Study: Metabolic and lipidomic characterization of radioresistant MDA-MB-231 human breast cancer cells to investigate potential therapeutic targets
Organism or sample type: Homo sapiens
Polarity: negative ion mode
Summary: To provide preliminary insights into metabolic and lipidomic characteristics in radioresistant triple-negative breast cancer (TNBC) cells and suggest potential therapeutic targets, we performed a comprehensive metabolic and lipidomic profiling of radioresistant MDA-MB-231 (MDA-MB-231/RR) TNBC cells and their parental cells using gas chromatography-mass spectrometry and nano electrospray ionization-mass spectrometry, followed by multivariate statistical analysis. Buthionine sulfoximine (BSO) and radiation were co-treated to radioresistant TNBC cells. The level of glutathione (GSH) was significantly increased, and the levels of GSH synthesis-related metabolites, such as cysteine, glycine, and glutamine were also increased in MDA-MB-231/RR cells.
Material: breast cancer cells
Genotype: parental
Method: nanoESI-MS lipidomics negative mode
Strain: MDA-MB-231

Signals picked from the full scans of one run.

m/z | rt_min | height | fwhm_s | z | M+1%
561.8 | 0.58 | 8.6e3 | 11 | - | -
583.0 | 0.58 | 5.7e3 | 13 | - | -
594.2 | 0.58 | 1.1e4 | 5 | - | -
566.2 | 0.58 | 8.4e3 | 8 | - | -
580.1 | 0.58 | 4.6e3 | 8 | - | -
534.1 | 0.58 | 4.4e3 | 7 | - | -
563.7 | 0.59 | 8.0e3 | 1 | - | -
568.2 | 0.59 | 6.3e3 | 4 | - | -
747.6 | 0.59 | 6.1e3 | 6 | - | -
835.6 | 0.59 | 6.1e3 | 2 | - | -
509.4 | 0.59 | 4.7e3 | 1 | - | -
718.6 | 0.59 | 4.7e3 | 6 | - | -
534.8 | 0.59 | 9.3e3 | 6 | - | -
807.4 | 0.59 | 6.0e3 | 6 | - | -
810.0 | 0.59 | 4.3e3 | 19 | - | -
594.2 | 0.59 | 1.2e4 | 9 | - | -
564.3 | 0.59 | 1.1e4 | 2 | - | -
596.2 | 0.59 | 6.4e3 | 6 | - | -
583.7 | 0.59 | 5.1e3 | 8 | - | -
582.4 | 0.59 | 5.1e3 | 13 | - | -
563.0 | 0.59 | 1.7e4 | 6 | - | -
585.0 | 0.59 | 1.5e4 | 12 | - | -
565.1 | 0.59 | 1.2e4 | 3 | - | -
607.3 | 0.59 | 4.4e3 | 4 | - | -
590.1 | 0.59 | 4.3e3 | 9 | - | -
584.7 | 0.59 | 1.2e4 | 2 | - | -
863.6 | 0.59 | 5.9e3 | 3 | - | -
606.7 | 0.59 | 5.1e3 | 3 | - | -
577.9 | 0.59 | 5.0e3 | 9 | - | -
788.3 | 0.60 | 1.0e4 | 12 | - | -
561.0 | 0.60 | 8.2e3 | 3 | - | -
558.8 | 0.60 | 7.0e3 | 3 | - | -
886.6 | 0.60 | 6.9e3 | 1 | - | -
607.0 | 0.60 | 5.1e3 | 9 | - | -
580.3 | 0.60 | 5.0e3 | 14 | - | -
887.6 | 0.60 | 7.1e3 | 5 | 1 | 63
538.7 | 0.60 | 4.7e3 | 2 | - | -
558.9 | 0.60 | 7.6e3 | 5 | - | -
610.0 | 0.60 | 5.5e3 | 2 | - | -
565.3 | 0.61 | 1.1e4 | 2 | - | -
787.0 | 0.61 | 7.8e3 | 5 | - | -
593.7 | 0.61 | 7.6e3 | 2 | - | -
835.6 | 0.61 | 6.5e3 | 7 | - | -
611.3 | 0.61 | 6.5e3 | 6 | - | -
808.0 | 0.61 | 6.4e3 | 6 | - | -
534.3 | 0.61 | 4.7e3 | 3 | - | -
511.4 | 0.61 | 4.5e3 | 1 | - | -
885.6 | 0.61 | 9.9e3 | 2 | - | -
786.7 | 0.61 | 1.1e4 | 8 | - | -
788.4 | 0.61 | 1.1e4 | 1 | - | -
567.4 | 0.61 | 4.3e3 | 3 | - | -
561.6 | 0.61 | 6.0e3 | 2 | - | -
595.3 | 0.61 | 4.9e3 | 2 | - | -
540.2 | 0.61 | 4.8e3 | 6 | - | -
836.5 | 0.61 | 5.4e3 | 2 | - | -
535.4 | 0.62 | 8.8e3 | 2 | - | -
539.0 | 0.62 | 5.6e3 | 11 | - | -
612.0 | 0.62 | 5.5e3 | 11 | - | -
1039.4 | 0.62 | 4.4e3 | 1 | - | -
760.2 | 0.62 | 9.8e3 | 12 | - | -
562.1 | 0.62 | 8.2e3 | 3 | - | -
587.1 | 0.62 | 7.6e3 | 4 | - | -
1066.5 | 0.62 | 4.5e3 | 7 | - | -
585.0 | 0.62 | 1.4e4 | 7 | - | -
537.0 | 0.62 | 1.6e4 | 6 | - | -
536.5 | 0.62 | 8.0e3 | 1 | - | -
550.0 | 0.62 | 4.5e3 | 4 | - | -
886.6 | 0.63 | 6.1e3 | 4 | - | -
758.3 | 0.63 | 4.6e3 | 6 | - | -
535.1 | 0.63 | 1.0e4 | 9 | - | -
863.6 | 0.63 | 6.1e3 | 3 | - | -
538.2 | 0.63 | 5.8e3 | 15 | - | -
610.7 | 0.63 | 5.6e3 | 1 | - | -
564.4 | 0.63 | 1.2e4 | 3 | - | -
584.7 | 0.63 | 9.9e3 | 1 | - | -
592.1 | 0.63 | 6.2e3 | 7 | - | -
578.4 | 0.63 | 5.4e3 | 3 | - | -
761.3 | 0.63 | 5.3e3 | 10 | - | -
748.6 | 0.63 | 4.6e3 | 7 | - | -
786.0 | 0.63 | 1.3e4 | 12 | - | -
539.1 | 0.63 | 6.0e3 | 8 | - | -
888.6 | 0.63 | 4.6e3 | 2 | - | -
566.1 | 0.64 | 8.9e3 | 8 | - | -
561.4 | 0.64 | 7.6e3 | 5 | - | -
559.1 | 0.64 | 7.2e3 | 2 | - | -
610.3 | 0.64 | 6.8e3 | 7 | - | -
595.3 | 0.64 | 6.2e3 | 3 | - | -
885.6 | 0.64 | 9.6e3 | 2 | - | -
588.0 | 0.64 | 4.6e3 | 6 | - | -
759.8 | 0.64 | 6.3e3 | 1 | - | -
509.2 | 0.64 | 6.0e3 | 5 | - | -
608.0 | 0.64 | 5.4e3 | 7 | - | -
567.9 | 0.64 | 4.4e3 | 3 | - | -
611.0 | 0.64 | 7.4e3 | 13 | - | -
608.4 | 0.64 | 7.1e3 | 13 | - | -
616.1 | 0.64 | 6.5e3 | 8 | - | -
538.2 | 0.64 | 5.3e3 | 5 | - | -
790.4 | 0.64 | 5.3e3 | 3 | - | -
612.5 | 0.64 | 5.1e3 | 5 | - | -
558.5 | 0.64 | 5.0e3 | 2 | - | -
609.8 | 0.65 | 5.7e3 | 7 | - | -
564.9 | 0.65 | 1.1e4 | 4 | - | -
561.0 | 0.65 | 8.0e3 | 3 | - | -
863.6 | 0.65 | 7.0e3 | 3 | - | -
836.5 | 0.65 | 4.7e3 | 6 | - | -
609.4 | 0.65 | 5.3e3 | 2 | - | -
886.6 | 0.65 | 6.1e3 | 4 | - | -
612.2 | 0.65 | 5.8e3 | 6 | - | -
565.6 | 0.65 | 7.5e3 | 2 | - | -
757.9 | 0.65 | 5.7e3 | 1 | - | -
537.1 | 0.66 | 1.3e4 | 2 | - | -
562.2 | 0.66 | 8.9e3 | 6 | - | -
587.0 | 0.66 | 8.3e3 | 5 | - | -
511.1 | 0.66 | 5.3e3 | 10 | - | -
563.8 | 0.66 | 1.0e4 | 4 | - | -
885.6 | 0.66 | 1.0e4 | 4 | - | -
563.1 | 0.66 | 1.9e4 | 6 | - | -
788.5 | 0.66 | 1.1e4 | 5 | - | -
586.3 | 0.66 | 6.3e3 | 3 | - | -
576.2 | 0.66 | 4.5e3 | 5 | - | -
885.7 | 0.66 | 7.2e3 | 1 | - | -
566.8 | 0.66 | 4.8e3 | 4 | - | -
587.3 | 0.67 | 6.8e3 | 1 | - | -
536.3 | 0.67 | 6.7e3 | 1 | - | -
785.7 | 0.67 | 1.1e4 | 3 | - | -
535.0 | 0.67 | 1.0e4 | 6 | - | -
561.6 | 0.67 | 6.5e3 | 6 | - | -
596.3 | 0.67 | 6.4e3 | 11 | - | -
784.3 | 0.67 | 4.7e3 | 9 | - | -
759.9 | 0.67 | 7.6e3 | 1 | - | -
583.8 | 0.67 | 6.7e3 | 5 | - | -
887.6 | 0.67 | 6.4e3 | 4 | - | -
560.4 | 0.67 | 5.2e3 | 6 | - | -
595.3 | 0.67 | 6.6e3 | 3 | - | -
808.9 | 0.67 | 5.1e3 | 18 | - | -
565.0 | 0.67 | 1.1e4 | 7 | - | -
561.9 | 0.67 | 7.6e3 | 3 | - | -
747.6 | 0.67 | 7.5e3 | 5 | - | -
611.0 | 0.67 | 6.6e3 | 15 | - | -
567.8 | 0.67 | 4.5e3 | 1 | - | -
788.4 | 0.68 | 1.1e4 | 7 | 1 | 59
568.2 | 0.68 | 7.0e3 | 8 | - | -
509.1 | 0.68 | 6.2e3 | 15 | - | -
586.4 | 0.68 | 6.8e3 | 5 | - | -
607.0 | 0.68 | 5.6e3 | 7 | - | -
787.5 | 0.68 | 8.1e3 | 7 | - | -
613.0 | 0.68 | 4.4e3 | 3 | - | -
787.2 | 0.69 | 8.3e3 | 10 | - | -
584.4 | 0.69 | 1.1e4 | 5 | - | -
790.4 | 0.69 | 6.1e3 | 4 | 1 | 43
596.5 | 0.69 | 5.2e3 | 2 | - | -
789.5 | 0.69 | 6.2e3 | 9 | - | -
594.2 | 0.69 | 1.1e4 | 6 | - | -
536.3 | 0.69 | 8.5e3 | 7 | - | -
559.0 | 0.69 | 7.0e3 | 7 | - | -
758.0 | 0.69 | 5.0e3 | 3 | - | -
565.1 | 0.70 | 1.1e4 | 4 | - | -
835.7 | 0.70 | 6.6e3 | 3 | - | -
540.2 | 0.70 | 4.3e3 | 4 | - | -
586.1 | 0.70 | 1.0e4 | 14 | - | -
586.9 | 0.70 | 9.7e3 | 4 | - | -
759.9 | 0.70 | 7.4e3 | 3 | - | -
536.0 | 0.70 | 7.4e3 | 5 | - | -
718.6 | 0.70 | 5.5e3 | 6 | - | -
594.9 | 0.70 | 5.0e3 | 7 | - | -
562.3 | 0.70 | 9.7e3 | 5 | - | -
836.6 | 0.70 | 4.3e3 | 4 | - | -
612.3 | 0.70 | 5.7e3 | 4 | - | -
788.5 | 0.71 | 1.0e4 | 1 | - | -
584.1 | 0.71 | 7.1e3 | 4 | - | -
588.0 | 0.71 | 5.8e3 | 3 | - | -
759.6 | 0.71 | 5.1e3 | 3 | - | -
534.5 | 0.71 | 5.0e3 | 1 | - | -
787.1 | 0.71 | 7.6e3 | 4 | - | -
808.3 | 0.71 | 5.5e3 | 13 | - | -
596.0 | 0.71 | 5.3e3 | 5 | - | -
785.4 | 0.71 | 8.2e3 | 4 | - | -
610.5 | 0.71 | 8.0e3 | 6 | - | -
583.7 | 0.71 | 5.1e3 | 4 | - | -
595.6 | 0.71 | 4.7e3 | 3 | - | -
537.1 | 0.71 | 1.3e4 | 6 | - | -
583.1 | 0.71 | 6.8e3 | 11 | - | -
562.0 | 0.71 | 7.9e3 | 4 | - | -
807.4 | 0.71 | 6.1e3 | 4 | - | -
863.8 | 0.71 | 4.6e3 | 2 | - | -
616.3 | 0.71 | 4.4e3 | 1 | - | -
536.4 | 0.72 | 7.2e3 | 3 | - | -
559.2 | 0.72 | 6.9e3 | 4 | - | -
747.6 | 0.72 | 6.4e3 | 2 | 1 | 72
809.0 | 0.72 | 4.6e3 | 13 | - | -
509.1 | 0.72 | 6.5e3 | 4 | - | -
609.0 | 0.72 | 7.0e3 | 5 | - | -
568.2 | 0.72 | 6.5e3 | 3 | - | -
789.1 | 0.72 | 5.0e3 | 3 | - | -
885.6 | 0.72 | 8.6e3 | 4 | - | -
595.3 | 0.72 | 6.1e3 | 5 | - | -
758.3 | 0.72 | 4.9e3 | 2 | - | -
550.1 | 0.72 | 4.2e3 | 6 | - | -
563.5 | 0.73 | 1.5e4 | 1 | - | -
584.9 | 0.73 | 1.3e4 | 6 | - | -
578.2 | 0.73 | 5.8e3 | 6 | - | -
592.5 | 0.73 | 4.4e3 | 3 | - | -
806.9 | 0.73 | 4.3e3 | 2 | - | -
586.7 | 0.73 | 6.9e3 | 1 | - | -
582.4 | 0.73 | 5.5e3 | 2 | - | -
580.5 | 0.73 | 4.4e3 | 2 | - | -
561.0 | 0.73 | 8.6e3 | 3 | - | -
611.0 | 0.73 | 5.9e3 | 4 | - | -
560.0 | 0.73 | 4.5e3 | 3 | - | -
562.5 | 0.73 | 1.2e4 | 1 | - | -
786.3 | 0.73 | 1.1e4 | 1 | - | -
887.6 | 0.73 | 6.9e3 | 3 | 1 | 51
578.4 | 0.73 | 5.7e3 | 5 | 1 | 56
539.3 | 0.73 | 5.1e3 | 2 | - | -
557.0 | 0.73 | 4.6e3 | 4 | - | -
885.6 | 0.74 | 1.1e4 | 2 | 1 | 49
760.5 | 0.74 | 8.9e3 | 7 | 1 | 52
747.6 | 0.74 | 6.9e3 | 1 | - | -
887.7 | 0.74 | 6.6e3 | 2 | 1 | 53
539.2 | 0.74 | 5.6e3 | 4 | - | -
611.2 | 0.74 | 5.4e3 | 4 | - | -
818.5 | 0.74 | 5.0e3 | 3 | - | -
718.7 | 0.74 | 4.8e3 | 3 | - | -
758.4 | 0.74 | 4.6e3 | 3 | - | -
757.8 | 0.74 | 4.5e3 | 3 | 1 | 67
561.3 | 0.74 | 7.7e3 | 4 | - | -
863.6 | 0.74 | 6.4e3 | 5 | 1 | 43
616.0 | 0.74 | 5.8e3 | 4 | - | -
565.8 | 0.74 | 5.6e3 | 1 | - | -
563.1 | 0.74 | 1.8e4 | 4 | - | -
564.3 | 0.74 | 1.3e4 | 4 | - | -
886.6 | 0.74 | 5.8e3 | 5 | - | -
567.3 | 0.74 | 5.0e3 | 7 | - | -
809.8 | 0.74 | 4.6e3 | 1 | 1 | 75
509.4 | 0.74 | 4.3e3 | 2 | - | -
759.9 | 0.74 | 7.6e3 | 2 | - | -
511.3 | 0.74 | 5.1e3 | 8 | - | -
534.4 | 0.74 | 4.5e3 | 2 | - | -
566.2 | 0.74 | 8.6e3 | 7 | 1 | 41
787.6 | 0.74 | 6.0e3 | 3 | - | -
537.8 | 0.74 | 5.2e3 | 2 | - | -
818.6 | 0.74 | 4.2e3 | 2 | 1 | 82
788.5 | 0.75 | 1.0e4 | 3 | - | -
761.0 | 0.75 | 7.4e3 | 11 | - | -
582.8 | 0.75 | 6.7e3 | 8 | - | -
592.2 | 0.75 | 5.5e3 | 5 | 1 | 60
538.2 | 0.75 | 5.4e3 | 2 | - | -
568.3 | 0.75 | 5.2e3 | 1 | - | -
585.2 | 0.75 | 1.3e4 | 8 | - | -
535.2 | 0.75 | 1.1e4 | 5 | - | -
565.3 | 0.75 | 1.0e4 | 2 | - | -
835.6 | 0.75 | 7.0e3 | 3 | - | -
786.2 | 0.75 | 1.3e4 | 8 | 1 | 62
585.2 | 0.75 | 1.2e4 | 1 | - | -
808.1 | 0.75 | 8.4e3 | 6 | 1 | 71
759.5 | 0.75 | 4.6e3 | 2 | - | -
786.6 | 0.75 | 1.3e4 | 9 | - | -
594.4 | 0.75 | 1.1e4 | 2 | 1 | 46
562.3 | 0.75 | 7.1e3 | 0 | - | -
587.2 | 0.75 | 7.0e3 | 3 | - | -
566.4 | 0.75 | 6.9e3 | 1 | - | -
807.7 | 0.75 | 6.7e3 | 7 | - | -
616.1 | 0.75 | 6.4e3 | 5 | - | -
583.3 | 0.75 | 6.1e3 | 6 | - | -
607.1 | 0.75 | 5.7e3 | 3 | - | -
808.2 | 0.75 | 5.6e3 | 3 | - | -
558.7 | 0.75 | 5.4e3 | 1 | - | -
587.4 | 0.76 | 7.6e3 | 0 | - | -
585.1 | 1.50 | 4.7e3 | 2 | 1 | 61
584.4 | 1.56 | 4.5e3 | 2 | - | -
562.7 | 1.56 | 5.5e3 | 3 | - | -
564.6 | 1.57 | 5.2e3 | 4 | - | -
562.0 | 1.57 | 4.9e3 | 3 | - | -
609.2 | 1.57 | 4.7e3 | 3 | - | -
560.9 | 1.57 | 4.5e3 | 3 | - | -
584.9 | 1.57 | 1.5e4 | 1 | - | -
563.0 | 1.57 | 1.5e4 | 3 | 1 | 57
786.1 | 1.57 | 1.5e4 | 1 | 1 | 50
565.2 | 1.57 | 1.1e4 | 1 | 1 | 50
537.1 | 1.57 | 1.0e4 | 3 | - | -
788.1 | 1.57 | 8.9e3 | 2 | 1 | 44
535.1 | 1.57 | 8.6e3 | 3 | 1 | 57
760.2 | 1.57 | 8.5e3 | 1 | 1 | 55
788.5 | 1.57 | 8.3e3 | 1 | 1 | 47
594.3 | 1.57 | 8.2e3 | 2 | 1 | 38
586.9 | 1.57 | 7.2e3 | 3 | 1 | 30
786.7 | 1.57 | 7.1e3 | 1 | - | -
807.8 | 1.57 | 7.1e3 | 1 | 1 | 70
587.2 | 1.57 | 6.9e3 | 2 | - | -
760.6 | 1.57 | 6.6e3 | 2 | - | -
787.8 | 1.57 | 6.3e3 | 1 | 1 | 47
561.3 | 1.57 | 6.2e3 | 2 | - | -
559.0 | 1.57 | 6.0e3 | 3 | 1 | 45
586.5 | 1.57 | 5.7e3 | 2 | - | -
559.3 | 1.57 | 5.5e3 | 2 | 1 | 56
610.2 | 1.57 | 5.1e3 | 4 | 1 | 28
610.6 | 1.57 | 5.1e3 | 2 | 1 | 28
785.3 | 1.57 | 5.1e3 | 2 | - | -
809.2 | 1.57 | 5.0e3 | 1 | 1 | 52
608.1 | 1.57 | 5.0e3 | 3 | - | -
608.8 | 1.57 | 4.8e3 | 4 | 1 | 51
562.3 | 1.57 | 4.7e3 | 1 | - | -
759.5 | 1.57 | 4.5e3 | 1 | - | -
784.8 | 1.57 | 4.4e3 | 1 | - | -
784.4 | 1.57 | 4.4e3 | 1 | - | -
583.4 | 1.57 | 4.3e3 | 3 | - | -
808.7 | 1.57 | 4.2e3 | 1 | 1 | 83
563.9 | 1.80 | 2.0e4 | 3 | 1 | 54
585.5 | 1.80 | 1.7e4 | 2 | 1 | 22
537.9 | 1.80 | 1.3e4 | 2 | 1 | 32
587.5 | 1.80 | 1.0e4 | 2 | 1 | 35
787.5 | 1.80 | 9.8e3 | 2 | - | -
565.6 | 1.80 | 9.7e3 | 2 | - | -
760.5 | 1.80 | 9.7e3 | 2 | 1 | 20
594.7 | 1.80 | 9.5e3 | 3 | 1 | 44
609.4 | 1.80 | 9.5e3 | 2 | 1 | 50
583.7 | 1.80 | 8.3e3 | 3 | - | -
562.8 | 1.80 | 8.3e3 | 2 | - | -
788.5 | 1.80 | 8.0e3 | 2 | 1 | 52
561.9 | 1.80 | 8.0e3 | 4 | - | -
566.8 | 1.80 | 7.5e3 | 3 | 1 | 52
611.4 | 1.80 | 7.3e3 | 2 | 1 | 62
607.8 | 1.80 | 6.5e3 | 2 | 1 | 56
539.3 | 1.80 | 6.2e3 | 3 | 1 | 29
607.4 | 1.80 | 6.1e3 | 2 | - | -
610.6 | 1.80 | 6.1e3 | 2 | 1 | 52
758.5 | 1.80 | 5.5e3 | 2 | 1 | 59
608.5 | 1.80 | 5.5e3 | 2 | - | -
537.0 | 1.80 | 5.3e3 | 3 | - | -
616.4 | 1.80 | 5.2e3 | 3 | 1 | 53
761.5 | 1.80 | 5.1e3 | 2 | 1 | 14
633.4 | 1.80 | 4.9e3 | 2 | 1 | 37
558.1 | 1.80 | 4.8e3 | 2 | - | -
557.6 | 1.80 | 4.4e3 | 2 | - | -
540.2 | 1.80 | 4.3e3 | 3 | - | -
560.8 | 1.80 | 4.3e3 | 4 | - | -
563.6 | 1.80 | 1.0e4 | 4 | - | -
585.1 | 1.80 | 9.5e3 | 3 | 1 | 53
537.5 | 1.80 | 7.5e3 | 2 | 1 | 56
564.7 | 1.80 | 6.4e3 | 3 | - | -
584.7 | 1.80 | 5.4e3 | 2 | - | -
535.7 | 1.80 | 5.2e3 | 2 | 1 | 54
559.5 | 1.80 | 5.1e3 | 2 | - | -
563.5 | 1.91 | 1.2e4 | 1 | 1 | 54
585.2 | 1.91 | 1.0e4 | 1 | 1 | 52
537.6 | 1.91 | 9.2e3 | 2 | 1 | 45
565.5 | 1.91 | 7.6e3 | 3 | - | -
587.4 | 1.91 | 6.9e3 | 1 | 1 | 49
594.6 | 1.91 | 6.8e3 | 2 | 1 | 4
786.3 | 1.91 | 6.7e3 | 1 | 1 | 59
562.7 | 1.91 | 6.1e3 | 3 | 1 | 20
561.7 | 1.91 | 5.9e3 | 1 | 1 | 24
609.6 | 1.91 | 5.5e3 | 1 | - | -
559.5 | 1.91 | 5.4e3 | 1 | 1 | 13
583.5 | 1.91 | 5.2e3 | 1 | 1 | 22
566.6 | 1.91 | 5.0e3 | 1 | 1 | 41
611.4 | 1.91 | 4.7e3 | 2 | 1 | 63
610.5 | 1.91 | 4.5e3 | 3 | - | -
607.4 | 1.91 | 4.4e3 | 1 | 1 | 58
788.4 | 1.91 | 4.3e3 | 2 | - | -
